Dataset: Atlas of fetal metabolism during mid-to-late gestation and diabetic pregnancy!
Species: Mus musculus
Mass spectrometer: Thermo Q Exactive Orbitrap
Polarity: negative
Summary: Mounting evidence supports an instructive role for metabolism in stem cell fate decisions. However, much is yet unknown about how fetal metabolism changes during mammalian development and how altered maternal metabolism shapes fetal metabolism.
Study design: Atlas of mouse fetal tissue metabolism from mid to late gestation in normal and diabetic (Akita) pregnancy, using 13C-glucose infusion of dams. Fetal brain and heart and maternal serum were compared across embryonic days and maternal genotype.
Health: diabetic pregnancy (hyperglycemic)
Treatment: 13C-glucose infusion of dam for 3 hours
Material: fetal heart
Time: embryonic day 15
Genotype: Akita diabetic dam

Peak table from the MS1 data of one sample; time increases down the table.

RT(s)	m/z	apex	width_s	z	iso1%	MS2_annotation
92	384.3113	2.5e6	25	1	21
92	265.1478	2.1e6	19	-	-
92	401.2899	1.3e6	19	1	27
92	283.3134	1.2e6	8	-	-
92	327.2320	1.1e6	17	1	22
92	792.5381	1.0e6	25	1	35
92	866.5537	1.0e6	26	1	59
92	313.0784	9.9e5	19	-	-
92	794.5535	9.3e5	43	1	43
92	870.5845	7.9e5	31	1	58
92	356.2802	7.1e5	25	1	30
92	335.1527	6.5e5	14	-	-
92	303.1992	6.0e5	17	-	-
92	275.1681	5.0e5	14	-	-
92	613.5402	4.9e5	17	-	-
92	763.5590	4.5e5	40	1	69
92	335.1859	4.5e5	22	-	-
92	309.1740	4.3e5	17	-	-
94	255.2326	2.4e8	19	1	18
94	283.2638	2.1e8	22	1	19
94	227.2011	1.4e8	17	1	14
94	281.2489	6.1e6	19	1	20
94	280.2146	5.2e6	22	1	20
94	447.1335	5.2e6	19	1	23
94	297.2431	3.8e6	19	1	18
94	449.1496	2.9e6	19	1	22
94	269.2485	2.9e6	19	1	18
94	241.2168	2.7e6	19	1	14
94	269.2121	2.2e6	17	-	-
94	308.2955	1.7e6	31	1	35
94	329.2688	1.6e6	22	1	22
94	280.3889	1.6e6	25	1	20
94	400.3061	1.6e6	25	1	21
94	239.0592	1.6e6	19	-	-
94	253.2172	1.3e6	19	-	-
94	336.3269	1.2e6	25	1	29
94	303.2330	1.0e6	17	1	18
94	280.1437	1.0e6	22	-	-
94	293.1786	9.4e5	19	-	-
94	279.2334	7.7e5	19	-	-
94	536.5034	6.2e5	17	-	-
94	340.2484	5.1e5	28	-	-
94	70.8160	4.8e5	22	-	-
94	372.2748	4.7e5	19	-	-
94	239.2010	4.5e5	17	-	-
94	321.2102	4.4e5	19	-	-
94	310.3113	3.9e5	25	-	-
94	337.2051	3.3e5	20	-	-
94	278.1986	3.3e5	28	-	-
94	295.2269	3.2e5	20	-	-
94	240.0586	3.0e5	14	-	-
94	848.5982	2.9e5	43	-	-
94	223.0278	2.8e5	25	-	-
94	840.5385	2.4e5	28	-	-
97	280.2642	7.1e8	28	1	20
97	278.2487	4.1e7	28	1	19
97	282.2797	2.7e7	31	1	18
97	296.2590	1.8e7	22	1	19
97	199.1694	4.3e6	14	1	11
97	324.2537	4.1e6	28	1	20
97	205.1589	3.9e6	22	1	14
97	292.2279	3.1e6	25	1	21
97	385.1780	1.8e6	20	1	23
97	70.0661	1.7e6	28	-	-
97	255.2787	1.4e6	25	1	14
97	283.3190	1.1e6	22	-	-
97	271.2272	1.1e6	17	-	-
97	299.2584	1.1e6	19	1	24
97	213.1852	1.0e6	17	-	-
97	248.0799	1.0e6	22	2	36
97	227.2406	9.1e5	14	-	-
97	265.1077	8.3e5	20	-	-
97	385.1651	7.6e5	20	-	-
97	281.2805	7.5e5	25	-	-
97	255.1253	6.3e5	17	-	-
97	298.2384	6.3e5	22	-	-
97	508.4722	6.3e5	17	-	-
97	323.2697	5.3e5	25	-	-
97	371.2796	4.9e5	20	-	-
97	283.1380	4.9e5	23	-	-
97	393.2771	4.8e5	34	-	-
97	307.2754	4.4e5	22	-	-
97	308.2230	4.2e5	17	-	-
97	311.2225	4.1e5	17	-	-
97	241.1805	3.8e5	14	-	-
97	585.5092	3.7e5	11	-	-
97	70.3169	3.3e5	28	-	-
97	227.1095	3.1e5	25	-	-
97	283.2008	3.1e5	25	-	-
97	267.2328	3.1e5	22	-	-
97	326.2334	3.1e5	20	-	-
97	308.2593	2.9e5	28	-	-
97	373.2592	2.8e5	28	-	-
97	270.2077	2.7e5	17	-	-
97	239.1281	2.7e5	17	-	-
97	91.2439	2.6e5	22	-	-
97	322.2390	2.3e5	19	-	-
97	294.2802	2.3e5	28	-	-
100	254.2486	1.2e7	25	1	18
100	342.2642	7.0e6	28	1	23
100	294.2432	6.5e6	22	1	20
100	171.1379	5.1e6	14	1	11
100	280.3166	4.6e6	25	1	20
100	276.2331	1.7e6	22	1	20
100	314.2700	1.6e6	17	-	-
100	185.1537	1.5e6	11	-	-
100	280.2015	1.4e6	22	-	-
100	401.1598	1.1e6	23	-	-
100	280.1356	1.0e6	25	-	-
100	326.2692	1.0e6	25	1	17
100	280.2387	8.8e5	22	1	23
100	355.1677	6.4e5	22	-	-
100	269.1394	5.9e5	17	-	-
100	211.1331	5.9e5	14	-	-
100	198.1854	4.3e5	20	-	-
100	528.2717	3.6e5	22	-	-
100	412.1889	3.2e5	20	-	-
100	283.1920	2.8e5	11	-	-
100	255.1597	2.7e5	11	-	-
100	344.2802	2.6e5	25	-	-
103	157.1222	9.1e6	14	1	9
103	417.1549	4.8e6	20	1	24
103	165.0397	2.3e6	17	-	-
103	280.2941	1.6e6	23	-	-
103	310.2386	1.5e6	25	1	24
103	312.2540	1.1e6	20	-	-
103	280.2297	9.8e5	31	-	-
103	500.2772	7.7e5	23	1	31
103	253.1444	7.1e5	14	-	-
103	280.1931	5.0e5	23	-	-
103	480.3089	4.9e5	23	1	35
103	213.1488	3.6e5	11	-	-
103	255.1779	3.5e5	25	-	-
103	255.2592	3.3e5	34	-	-
103	241.0716	3.1e5	11	-	-
103	201.1235	2.4e5	9	-	-
106	328.2490	1.7e6	17	1	18
106	280.3301	1.2e6	17	-	-
106	155.1065	1.1e6	14	-	-
106	584.3559	8.6e5	26	1	29
106	580.3244	4.3e5	20	-	-
106	452.2771	4.3e5	23	-	-
106	582.3400	4.2e5	23	-	-
106	199.1331	3.4e5	14	-	-
106	524.2769	2.9e5	20	-	-
106	323.2332	2.6e5	14	-	-
106	436.2823	2.6e5	14	-	-
106	255.2061	2.3e5	20	-	-
109	143.1065	3.4e7	11	1	8
109	556.3244	2.5e6	23	1	24
109	148.9513	2.3e6	17	-	-
109	280.3206	1.3e6	17	1	18
109	141.0908	7.2e5	14	-	-
109	467.1593	6.9e5	11	-	-
109	280.3008	6.6e5	31	-	-
109	226.2170	4.7e5	20	-	-
109	604.3240	3.4e5	23	-	-
109	255.2814	2.3e5	17	-	-
111	163.0753	5.0e6	11	1	12
111	233.0761	2.1e6	14	2	24
111	170.1175	1.2e6	20	-	-
111	239.1760	8.3e5	14	1	16
111	341.2798	5.7e5	31	-	-
111	202.0534	4.9e5	14	-	-
111	185.1172	3.0e5	17	-	-
114	129.0908	5.0e6	11	1	7
114	232.0684	9.9e5	11	-	-
114	431.1339	6.1e5	14	1	28
114	465.1437	5.3e5	14	-	-
114	227.1763	4.1e5	11	-	-
114	313.1187	3.7e5	11	-	-
114	288.1811	3.4e5	9	-	-
114	253.0712	3.0e5	11	-	-
114	173.1173	2.6e5	11	-	-
114	415.1393	2.5e5	20	-	-
114	156.1018	2.4e5	23	-	-
117	190.1439	5.2e6	11	1	11
117	188.0377	1.7e6	9	-	-
117	601.3266	1.3e6	11	-	-
117	164.9769	7.1e5	11	-	-
117	171.1015	6.0e5	17	-	-
117	127.0752	4.9e5	11	-	-
117	154.0862	4.6e5	11	-	-
117	157.0858	4.2e5	15	-	-
117	172.1332	3.2e5	9	-	-
117	163.0155	2.4e5	9	-	-
120	199.1443	9.2e6	12	-	-
120	115.0751	6.8e6	12	-	-
120	254.1158	1.4e6	12	-	-
120	129.0544	1.4e6	12	-	-
120	275.0685	1.1e6	9	1	12
120	202.1076	7.7e5	9	-	-
120	299.1134	4.7e5	18	-	-
120	236.0923	3.6e5	9	-	-
120	283.1182	2.5e5	12	-	-
120	378.2409	2.4e5	9	-	-
120	257.1750	2.3e5	20	-	-
120	200.1282	2.3e5	24	-	-
123	135.0438	8.1e6	24	1	8
123	112.9842	6.6e5	18	-	-
123	199.0060	2.6e5	27	-	-
126	169.0971	8.8e5	65	1	10
126	103.0387	8.1e5	24	-	-
129	172.9903	3.0e5	16	-	-
132	148.9997	4.1e6	22	1	3
132	101.0594	1.0e6	37	1	5
132	179.0104	5.7e5	22	-	-
132	91.0207	5.1e5	25	-	-
132	190.0533	2.4e5	50	-	-
138	134.0459	3.8e5	37	-	-
141	121.0226	6.9e5	22	1	12
144	121.0433	1.3e6	12	1	9
144	121.0153	4.1e5	15	-	-
144	121.0186	2.4e5	34	-	-
148	121.0281	1.4e8	37	1	8
148	77.0381	3.2e5	25	-	-
151	121.0134	1.6e6	28	1	8
151	121.0416	1.5e6	19	1	4
151	121.0327	1.0e6	34	1	5
151	121.0318	9.1e5	34	1	6
151	121.0340	3.7e5	34	1	14
151	121.0353	3.6e5	22	-	-
151	125.0342	3.5e5	37	1	7
154	120.9923	5.3e5	25	1	7
154	117.0544	5.2e5	44	1	7
163	121.0643	5.6e5	16	1	9
163	120.9938	4.2e5	22	-	-
163	121.0468	3.8e5	16	-	-
166	186.1125	6.6e5	56	-	-
166	194.0119	4.9e5	32	1	8
166	121.0091	3.8e5	13	-	-
170	87.0438	5.7e5	42	1	5
173	121.0161	4.2e5	22	-	-
176	121.0137	6.5e5	25	-	-
182	85.0281	2.3e5	45	-	-
186	133.9905	4.4e5	29	-	-
195	103.0387	1.7e6	48	-	-
198	111.0187	1.6e6	26	1	4
211	87.0074	7.4e5	32	1	5
211	240.0847	2.4e5	48	1	12
215	218.1027	7.0e6	48	1	9
215	437.2132	3.8e5	39	1	21
221	134.0459	8.4e5	42	1	5
227	130.0497	3.8e5	45	-	-
227	110.9744	3.0e5	23	-	-
234	166.0169	1.9e6	36	1	5
234	190.0711	3.5e5	39	1	10
241	103.0387	2.9e6	39	1	4
241	89.0230	1.5e6	10	-	-
244	164.0706	3.1e6	26	1	9
244	196.0276	1.0e6	36	1	6
244	181.0496	8.1e5	36	1	10
247	178.0169	2.5e6	33	1	5
247	92.0331	2.4e6	9	-	-
247	90.0264	1.4e6	9	-	-
247	111.0187	1.2e6	36	1	5
247	89.0312	2.6e5	16	-	-
250	160.0604	6.7e5	39	1	7
250	89.0198	3.5e5	10	-	-
253	166.0532	4.1e6	199	-	-
253	89.0127	9.6e5	13	-	-
253	135.0650	8.1e5	29	1	4
253	89.0201	5.3e5	13	-	-
253	89.0113	3.0e5	10	-	-
257	187.0409	1.7e6	29	1	11
257	89.0325	1.2e6	26	1	2
257	186.0445	3.8e5	29	-	-
257	89.0342	3.3e5	23	1	6
257	190.0510	3.2e5	33	1	10
257	89.0128	3.1e5	16	-	-
257	221.0115	2.5e5	13	-	-
260	92.0331	1.2e7	29	-	-
260	90.0264	6.3e6	29	1	9
260	89.0139	1.2e6	23	1	6
260	89.0260	6.8e5	26	1	10
263	89.0316	1.0e6	13	1	2
263	89.0451	4.7e5	16	1	7
266	89.0230	9.3e7	20	1	0
266	135.0300	9.3e5	33	1	6
266	288.9856	2.7e5	26	-	-
270	360.0710	4.2e5	36	1	11
270	172.9568	3.2e5	39	-	-
273	130.0861	6.3e6	39	1	6
273	156.9623	7.5e5	19	-	-
273	221.0115	2.4e5	16	-	-
276	152.0011	2.1e6	19	1	3
276	103.0136	2.3e5	29	-	-
283	89.0231	2.8e7	19	-	-
286	128.0341	1.2e6	38	1	8
289	146.9648	1.2e6	19	-	-
289	217.0822	5.9e5	32	1	15
289	148.0425	4.1e5	9	-	-
289	273.0760	3.0e5	26	1	8
292	89.0231	8.9e6	13	-	-
292	178.0711	4.0e5	32	1	6
292	116.0704	3.4e5	32	1	5
295	155.0087	6.8e5	32	1	14
295	235.9530	2.8e5	42	-	-
299	148.0427	1.9e6	22	1	5
299	267.0733	7.5e5	32	1	11
305	144.0290	3.8e5	29	1	6
308	146.0447	3.2e6	19	1	5
308	203.0818	2.1e6	26	1	11
308	139.0137	2.3e5	26	1	5
308	225.0639	2.3e5	22	-	-
314	124.9901	9.7e5	13	-	-
314	189.0395	3.9e5	19	1	7
321	373.0024	8.4e5	42	1	14
321	129.0181	3.2e5	13	-	-
324	199.0051	3.1e5	26	-	-
324	303.0110	3.0e5	32	1	6
324	242.0778	3.0e5	29	1	11
328	199.0368	3.5e7	29	1	5
328	399.0820	1.1e7	19	1	11
328	421.0641	6.8e5	26	1	12
328	221.0189	6.0e5	36	-	-
328	410.1249	5.8e5	36	1	13
328	621.1088	2.9e5	19	1	18
328	407.0678	2.7e5	19	1	13
334	391.0643	1.9e6	16	1	12
334	383.0463	8.3e5	16	1	13
337	191.0188	1.1e7	29	1	7
337	129.0181	4.6e6	32	1	5
337	443.1066	3.8e5	26	1	20
337	171.0652	2.9e5	32	1	9
340	116.0705	3.7e6	26	1	5
340	294.9930	4.9e5	35	1	7
344	243.0618	6.4e5	32	1	11	Pseudouridine, C9H12N2O6 [M-H]-
344	372.9702	2.7e5	29	1	12
347	114.0548	1.6e6	10	-	-
347	187.0966	4.4e5	25	1	9
353	151.0250	6.6e5	29	1	5
356	166.0533	3.4e6	45	-	-
359	114.0548	6.2e6	22	1	5
359	94.9793	1.9e6	525	-	-
359	172.9569	4.7e5	29	-	-
363	202.0477	3.3e5	19	1	9
366	200.0226	8.2e5	19	1	3
366	151.0600	5.3e5	26	1	6
366	391.1540	2.9e5	19	1	17
369	180.0657	2.6e6	23	1	9
369	270.0651	3.3e5	23	-	-
372	341.1712	3.7e5	19	1	17
372	170.9958	3.6e5	39	1	6
372	252.1085	2.9e5	19	1	10
379	222.0977	3.3e6	26	1	8
379	101.0231	2.2e6	26	1	4
379	220.1183	4.3e5	26	1	8
379	139.0421	3.4e5	23	-	-
379	262.1294	2.7e5	19	1	12
379	158.1175	2.6e5	26	1	10
382	173.0921	9.6e5	16	1	6
382	164.0376	3.3e5	20	-	-
385	353.1561	2.4e5	13	-	-
389	287.0518	1.3e6	23	1	12
392	163.0237	3.6e6	20	1	5
392	315.0927	8.7e5	23	1	15
392	103.0024	6.1e5	23	-	-
392	323.0785	4.5e5	23	1	12
395	135.0286	2.0e7	39	1	5
395	197.0212	6.8e5	23	1	5
395	173.0809	2.4e5	20	1	9
398	167.0200	1.4e6	23	1	5
398	303.0579	3.6e5	16	-	-
398	279.0526	3.5e5	16	1	8
402	96.9685	1.9e6	10	-	-
402	325.0942	5.1e5	19	1	14
402	317.1084	2.7e5	19	1	14
405	181.0708	1.5e6	26	1	9
408	165.0394	2.5e6	26	1	6
408	345.1033	9.6e5	23	1	13
408	208.9339	4.2e5	26	-	-
408	353.0891	3.3e5	26	1	12
408	223.0679	2.6e5	19	-	-
411	217.0478	3.7e6	19	1	9
411	191.0188	2.2e6	22	1	6
411	129.0181	1.9e6	22	1	5
411	288.9926	9.2e5	19	1	8
411	246.0565	8.8e5	22	-	-
411	92.9267	3.3e5	22	-	-
411	94.9238	2.4e5	22	-	-
415	245.0429	2.0e7	22	1	9
415	209.0659	1.5e6	25	1	9
415	250.0928	1.5e6	19	1	17
415	248.0534	5.4e5	22	-	-
415	401.0931	5.0e5	19	1	13
415	286.0697	3.8e5	19	1	18
415	399.1309	3.2e5	19	-	-
415	572.0791	3.1e5	19	1	22
418	96.9685	6.8e6	22	1	1
418	280.1035	2.5e6	19	1	16
418	242.0336	2.0e6	19	1	6
418	119.0337	9.1e5	44	-	-
418	157.0356	4.3e5	22	-	-
418	134.8934	4.2e5	22	-	-
418	427.1255	3.6e5	28	1	19
418	286.1237	3.3e5	19	-	-
421	275.0538	2.0e6	22	1	10
421	308.0985	4.6e5	19	1	13
424	118.0497	4.7e6	25	1	4
